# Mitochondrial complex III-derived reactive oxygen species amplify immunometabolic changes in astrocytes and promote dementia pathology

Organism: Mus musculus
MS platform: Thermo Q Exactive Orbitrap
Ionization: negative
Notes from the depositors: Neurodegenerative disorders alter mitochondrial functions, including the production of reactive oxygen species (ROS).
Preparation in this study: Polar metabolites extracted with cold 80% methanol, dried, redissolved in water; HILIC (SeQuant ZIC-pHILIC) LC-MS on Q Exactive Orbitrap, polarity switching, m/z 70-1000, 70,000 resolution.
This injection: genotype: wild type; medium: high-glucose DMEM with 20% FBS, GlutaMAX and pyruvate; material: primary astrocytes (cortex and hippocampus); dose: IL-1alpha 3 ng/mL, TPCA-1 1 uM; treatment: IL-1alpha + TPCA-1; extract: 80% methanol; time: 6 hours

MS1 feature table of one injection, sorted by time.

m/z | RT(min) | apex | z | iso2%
175.061 | 11.16 | 1.3e5 | - | -
306.105 | 11.16 | 1.2e5 | - | -
237.055 | 11.16 | 7.9e4 | - | -
165.055 | 11.16 | 6.3e4 | - | -
243.077 | 11.16 | 6.3e4 | - | -
205.072 | 11.16 | 5.8e4 | - | -
730.164 | 11.16 | 5.7e4 | - | -
222.070 | 11.16 | 4.9e4 | - | -
218.086 | 11.16 | 4.7e4 | - | -
227.202 | 11.16 | 3.6e4 | - | -
228.064 | 11.18 | 3.1e5 | - | -
425.146 | 11.18 | 1.4e5 | - | -
708.185 | 11.18 | 1.1e5 | - | -
672.208 | 11.18 | 9.1e4 | - | -
184.061 | 11.18 | 8.0e4 | - | -
168.036 | 11.18 | 7.8e4 | - | -
273.092 | 11.18 | 6.2e4 | - | -
547.101 | 11.18 | 5.9e4 | - | -
297.077 | 11.18 | 5.2e4 | - | -
160.007 | 11.18 | 4.9e4 | - | -
893.247 | 11.18 | 3.3e4 | - | -
76.521 | 11.20 | 2.9e5 | - | -
350.049 | 11.20 | 1.0e5 | - | -
511.124 | 11.20 | 1.0e5 | - | -
143.108 | 11.20 | 8.9e4 | - | -
979.290 | 11.20 | 7.9e4 | 1 | -
244.059 | 11.20 | 7.4e4 | - | -
525.118 | 11.20 | 6.3e4 | - | -
342.052 | 11.20 | 3.3e4 | - | -
129.056 | 11.22 | 2.4e5 | - | -
306.100 | 11.22 | 2.3e5 | - | -
243.098 | 11.22 | 1.8e5 | - | -
426.161 | 11.22 | 9.4e4 | - | -
334.126 | 11.22 | 9.1e4 | - | -
151.051 | 11.22 | 7.1e4 | - | -
254.078 | 11.22 | 6.8e4 | - | -
364.023 | 11.22 | 6.5e4 | - | -
391.020 | 11.22 | 6.0e4 | - | -
181.072 | 11.22 | 5.6e4 | - | -
352.046 | 11.22 | 5.1e4 | - | -
